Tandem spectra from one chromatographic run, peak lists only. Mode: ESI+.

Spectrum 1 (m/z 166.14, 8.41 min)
mz = 105.990 106.909 109.991 120.064 123.998 125.024 129.031 131.059 133.926 134.948 138.058 138.861 143.816 147.880 149.150
intensity = 10 10 19 94 67 62 5 11 62 10 21 6 11 64 100

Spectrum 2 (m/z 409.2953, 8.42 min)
mz = 143.085 173.122 188.918 253.100 286.076 304.146 324.275 347.359 364.958 373.036 378.282 379.409 381.723 383.300 391.204 400.240 400.988
intensity = 5 8 9 4 11 6 7 7 5 10 5 7 10 5 32 100 43

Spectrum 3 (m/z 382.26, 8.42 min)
mz = 189.001 212.225 249.121 266.003 277.032 280.206 283.127 308.115 310.328 311.048 322.103 336.282 337.110 345.983 347.175 350.012 350.735 358.915 360.041 363.987 364.950 367.389 372.731 373.439 373.947 375.845 376.797
intensity = 11 100 4 7 6 10 5 5 14 7 61 4 4 5 5 24 5 7 11 62 16 29 13 14 5 21 19

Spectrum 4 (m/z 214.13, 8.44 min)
mz = 93.936 94.879 96.026 118.976 119.876 121.060 158.031 172.950 196.033 196.985
intensity = 60 68 19 46 96 21 8 25 100 86

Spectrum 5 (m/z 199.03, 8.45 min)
mz = 66.919 71.898 78.896 80.981 82.928 83.925 85.994 92.938 94.972 96.961 98.043 99.911 107.028 111.074 113.974 120.970 123.964 124.995 127.990 135.072 139.022 142.184 156.106 157.910 163.106 180.194 181.098 190.087
intensity = 19 19 21 33 97 12 19 49 35 89 9 37 56 36 27 47 9 13 22 12 10 10 14 100 12 11 19 18

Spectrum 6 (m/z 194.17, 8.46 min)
mz = 57.906 99.973 118.029 134.998 151.841 152.872 165.986 170.922 176.102 194.168
intensity = 6 4 6 28 4 100 8 5 5 9

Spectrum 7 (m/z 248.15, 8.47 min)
mz = 115.076 130.922 132.081 159.979 188.958 194.954 201.959 203.877 209.890 213.001 220.106 228.012 229.971 230.943 232.836 241.966 248.151
intensity = 9 7 5 6 5 8 10 13 5 33 6 16 47 100 8 10 14

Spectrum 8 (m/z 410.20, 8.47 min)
mz = 213.052 230.914 278.984 375.048 387.008 392.043 392.811 401.108
intensity = 100 57 14 42 9 57 54 4

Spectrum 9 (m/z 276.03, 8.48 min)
mz = 165.016 165.980 171.909 175.097 187.198 189.895 190.966 196.119 212.900 227.198 229.810 230.968 234.889 240.947 245.274 249.134 256.121 258.112 259.080 267.213
intensity = 4 4 7 7 10 6 6 7 20 14 4 6 100 12 17 6 8 16 31 7

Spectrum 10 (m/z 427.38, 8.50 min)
mz = 128.894 140.917 148.875 179.084 182.101 215.175 268.971 275.244 287.021 295.219 325.002 380.879 389.075 400.157 404.423 409.135 409.873 418.204
intensity = 18 4 4 4 8 9 100 12 69 11 10 23 4 5 5 21 5 16

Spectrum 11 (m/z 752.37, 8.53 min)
mz = 343.106 361.226 384.322 392.016 467.567 482.148 487.351 505.312 524.230 536.336 562.059 645.230 652.264 658.473 662.403 663.344 669.204 679.242 684.242 698.578 707.895 712.731 716.346 734.205 742.963 743.908 744.719
intensity = 4 6 5 7 5 6 8 23 16 6 10 14 14 4 4 26 9 8 8 10 4 5 22 100 7 6 7

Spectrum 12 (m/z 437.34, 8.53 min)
mz = 148.907 255.063 272.174 276.732 281.080 333.176 344.935 355.784 383.851 390.140 390.897 391.939 400.889 416.288 419.197 420.065 427.704 428.388
intensity = 11 5 8 4 4 8 5 4 6 4 29 100 9 6 16 7 6 15

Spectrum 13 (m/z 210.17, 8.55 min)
mz = 154.000 163.976 168.935 182.113 183.014 192.151 193.046 193.997
intensity = 6 4 37 8 4 15 100 8

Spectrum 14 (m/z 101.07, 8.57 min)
mz = 58.974 59.895 72.975 83.011
intensity = 51 100 9 19

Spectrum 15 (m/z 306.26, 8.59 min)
mz = 145.003 216.946 264.889 269.124 269.850 288.006 288.971
intensity = 5 6 5 4 10 10 100

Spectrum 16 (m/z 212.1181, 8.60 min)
mz = 80.950 87.925 94.904 118.909 119.930 129.019 139.000 150.981 163.214 166.910 171.983 177.203 181.151 195.051 196.039
intensity = 4 11 33 46 39 4 8 4 26 100 16 9 8 93 90

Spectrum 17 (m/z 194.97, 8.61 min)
mz = 88.916 133.006 134.954 138.015 153.861 166.096 176.115 177.050
intensity = 13 11 17 10 100 4 7 19

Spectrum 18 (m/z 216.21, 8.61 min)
mz = 91.008 95.002 122.952 130.084 140.924 143.812 153.107 157.131 158.193 166.172 171.045 174.962 181.094 184.030 185.126 193.879 194.982 197.897 198.981 200.909 207.094
intensity = 5 6 4 5 9 9 8 9 13 6 52 100 14 11 13 19 20 63 75 10 25

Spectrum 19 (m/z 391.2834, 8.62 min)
mz = 148.942 150.053 150.958 168.039 169.016 183.117 195.194 227.946 229.053 230.074 234.005 237.098 262.061 280.197 281.085 302.975 304.201 315.228 347.967 349.117 355.224 358.200 360.663 372.770 374.994 375.992 377.910 383.727
intensity = 41 77 17 23 14 22 16 15 13 12 11 43 25 11 21 12 11 11 13 28 20 11 21 28 100 38 39 11

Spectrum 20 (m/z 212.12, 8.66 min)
mz = 93.971 118.960 170.180 180.071 194.185 195.016 212.117
intensity = 42 45 4 2 5 51 100

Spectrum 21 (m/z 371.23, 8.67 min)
mz = 129.083 133.013 146.999 176.998 221.020 240.084 240.905 258.969 265.005 283.162 308.957 314.893 326.147 327.153 346.770 353.078 359.124 362.740
intensity = 16 100 10 74 20 5 8 15 16 46 5 5 5 37 4 32 8 9

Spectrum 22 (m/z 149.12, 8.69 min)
mz = 72.927 80.944 104.034 106.085 107.012 113.001 116.913 121.038 131.125 132.896 134.094 139.967 146.035
intensity = 100 5 13 4 7 5 51 12 62 8 13 16 18

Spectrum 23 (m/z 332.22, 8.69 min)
mz = 173.052 200.991 219.166 279.014 291.082 314.109 315.056
intensity = 22 100 6 8 5 13 4

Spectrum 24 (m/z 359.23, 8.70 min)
mz = 200.106 227.992 341.137 342.139 350.294
intensity = 17 100 11 10 4

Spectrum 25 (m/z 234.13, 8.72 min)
mz = 150.168 183.107 187.983 189.178 199.045 215.966 217.087 225.040
intensity = 5 5 5 7 13 100 41 8

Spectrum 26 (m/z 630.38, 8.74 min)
mz = 228.194 239.112 260.042 353.014 371.236 374.321 385.248 452.267 470.075 484.265 487.480 495.073 541.101 548.475 553.942 556.775 557.571 564.891 568.302 570.185 585.673 586.423 594.190 611.859 612.431 613.365 617.656 622.190
intensity = 58 37 18 61 60 18 16 17 36 100 25 21 30 24 29 15 29 23 39 23 26 48 22 33 78 44 17 20

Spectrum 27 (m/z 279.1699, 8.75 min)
mz = 119.987 120.955 148.896 204.813 205.941 233.025 234.172 238.911 243.990 244.913 259.171 262.099 263.038 267.888 271.022
intensity = 91 100 10 5 6 9 22 11 4 11 4 28 11 6 6

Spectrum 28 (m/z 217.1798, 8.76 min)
mz = 72.973 110.840 116.911 127.065 142.988 144.962 149.190 153.115 154.950 156.985 170.824 172.191 173.065 174.920 175.953 180.968 189.091 193.053 195.917 197.085 198.184 198.990 200.143 205.045 208.127 208.784
intensity = 78 27 5 83 34 26 12 10 100 19 62 35 47 41 59 14 14 35 43 13 23 79 39 7 5 23

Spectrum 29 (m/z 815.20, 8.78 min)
mz = 408.734 445.193 450.112 536.118 537.425 543.287 557.926 578.332 592.816 610.250 628.322 648.499 650.222 652.203 707.644 732.130 740.888 756.711 757.292 760.969 762.694 765.458 796.488 797.383 803.458 805.822
intensity = 10 7 10 5 19 7 29 20 33 10 58 8 6 6 27 49 32 25 11 52 9 30 54 6 26 100

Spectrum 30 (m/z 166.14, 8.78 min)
mz = 120.040 122.897 124.023 124.873 131.047 144.869 147.900 148.907 153.812
intensity = 47 10 47 25 12 6 36 100 17

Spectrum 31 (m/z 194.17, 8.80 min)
mz = 134.957 138.057 151.882 152.876 166.174 170.846 173.223
intensity = 30 4 7 100 6 8 4

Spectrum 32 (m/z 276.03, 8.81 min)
mz = 146.077 197.151 212.181 212.964 214.085 227.132 230.804 234.843 240.942 257.270 258.168 258.855 269.727
intensity = 5 9 4 5 6 4 9 100 15 17 32 10 7

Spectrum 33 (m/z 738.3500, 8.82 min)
mz = 506.189 543.264 579.324 589.035 596.247 607.157 608.467 665.212 672.161 673.449 685.676 686.359 699.672 706.110 712.126 720.198 729.014
intensity = 6 62 8 12 8 100 5 8 6 5 5 4 7 7 7 13 10

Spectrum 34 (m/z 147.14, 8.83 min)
mz = 85.048 101.066 103.963 104.940 105.944 111.139 118.938 125.875 127.132 130.003 135.873 137.958
intensity = 21 8 5 20 24 9 29 47 14 6 22 100

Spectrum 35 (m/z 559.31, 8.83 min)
mz = 331.184 357.096 442.281 454.263 469.508 470.082 541.138 543.486 544.430
intensity = 10 21 6 5 8 100 21 10 6

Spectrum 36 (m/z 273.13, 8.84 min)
mz = 128.959 158.833 160.827 170.985 190.929 196.949 199.130 214.983 216.775 226.970 228.093 231.913 237.052 238.276 241.231 245.166 252.066 252.726 255.132 256.189 264.080 265.148 270.056
intensity = 5 6 17 8 20 10 5 56 5 27 38 43 45 5 18 22 18 19 100 24 11 16 13

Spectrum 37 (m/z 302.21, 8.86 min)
mz = 132.144 143.009 171.029 239.170 267.018 284.081 285.229
intensity = 8 33 100 5 9 16 6

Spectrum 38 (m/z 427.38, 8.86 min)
mz = 128.919 201.163 269.008 287.008 294.914 313.381 314.976 321.210 328.013 347.174 361.956 376.284 381.876 390.056 391.209 406.067 409.013 410.007 411.830 418.156 419.134 421.356
intensity = 35 4 100 39 4 7 10 15 5 5 7 8 5 5 7 20 16 11 11 8 17 13

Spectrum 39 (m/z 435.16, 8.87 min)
mz = 276.093 285.956 303.917 314.269 378.226 399.137 400.078 416.198 417.106 427.244
intensity = 16 7 100 4 5 8 5 4 38 5

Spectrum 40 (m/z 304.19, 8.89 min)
mz = 97.880 98.974 161.014 162.995 173.060 174.991 187.135 189.037 199.113 201.107 204.981 213.101 215.079 217.169 226.980 241.142 243.267 257.031 258.935 262.997 268.035 269.160 270.075 276.008 281.161 286.145 287.018 295.066
intensity = 9 5 13 7 19 8 42 72 7 17 17 56 23 11 21 22 6 33 17 21 4 98 16 4 10 100 34 9

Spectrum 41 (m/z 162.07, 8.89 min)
mz = 71.892 118.948 119.841 137.951 144.078 153.001
intensity = 7 44 100 7 5 7

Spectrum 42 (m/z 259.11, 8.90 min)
mz = 112.947 155.997 182.970 184.058 185.053 202.073 212.812 216.048 218.033 240.026 241.029
intensity = 30 7 4 8 7 14 22 6 6 5 100

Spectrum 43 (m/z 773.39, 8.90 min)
mz = 340.364 466.755 468.073 479.144 495.312 497.291 549.143 572.012 588.282 612.545 613.210 625.245 627.110 635.452 642.247 650.287 680.337 683.317 685.312 696.390 701.673 711.615 721.039 724.014 727.859 729.959 737.222 755.055
intensity = 29 29 25 56 48 11 35 48 15 58 22 48 22 34 77 17 23 32 28 32 69 36 20 31 13 12 15 100

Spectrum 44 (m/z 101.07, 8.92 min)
mz = 58.894 72.953 74.027 82.978 84.026
intensity = 100 41 12 66 35

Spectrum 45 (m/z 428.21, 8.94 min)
mz = 129.036 187.061 197.107 205.078 215.211 248.826 268.912 270.204 280.790 287.178 287.959 301.102 312.047 331.177 342.116 346.007 347.274 374.938 382.084 393.110 396.157 406.842 410.062 411.163 416.173 419.824 421.160 422.070
intensity = 29 84 6 6 7 10 94 15 7 16 13 7 18 24 6 14 6 6 8 100 6 8 17 16 18 18 7 7

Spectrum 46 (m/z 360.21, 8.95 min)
mz = 200.997 228.999 324.155 341.971
intensity = 19 100 4 19

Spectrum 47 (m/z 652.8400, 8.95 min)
mz = 329.114 348.182 378.658 387.330 473.047 495.279 505.198 525.790 535.481 539.527 543.242 547.256 557.686 576.873 589.084 590.989 593.931 595.477 598.713 599.692 606.615 608.066 608.793 620.856 634.262 635.346 643.711 644.392
intensity = 30 41 29 29 22 46 35 40 36 34 44 24 52 39 48 27 40 25 48 69 43 31 60 47 100 44 56 61

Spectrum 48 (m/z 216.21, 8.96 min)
mz = 95.071 110.149 110.891 140.992 146.169 147.987 153.177 169.033 171.207 174.813 185.177 198.124 198.972 207.123
intensity = 10 12 6 5 5 16 4 8 18 63 24 36 100 15

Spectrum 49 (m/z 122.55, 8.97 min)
mz = 67.858 82.000 87.931 93.963 95.136 101.651 103.708 110.235
intensity = 13 6 96 7 75 100 10 52

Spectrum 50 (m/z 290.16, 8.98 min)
mz = 203.219 229.949 244.205 254.978 271.824 272.845 280.697
intensity = 8 7 7 24 17 100 7

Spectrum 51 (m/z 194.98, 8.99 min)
mz = 133.005 134.882 137.998 153.841 174.036 176.976
intensity = 4 14 12 100 5 13

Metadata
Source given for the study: sea water
Acquired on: TSQ Vantage (Thermo Scientific)
This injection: material: surface seawater; setting: coastal bay, surface water; method: reverse phase LC, TSQ Vantage SRM, ESI
Dataset: MetaboLights MTBLS293 - GNPS Metabolites from surface seawater collected in Narragansett Bay
MassIVE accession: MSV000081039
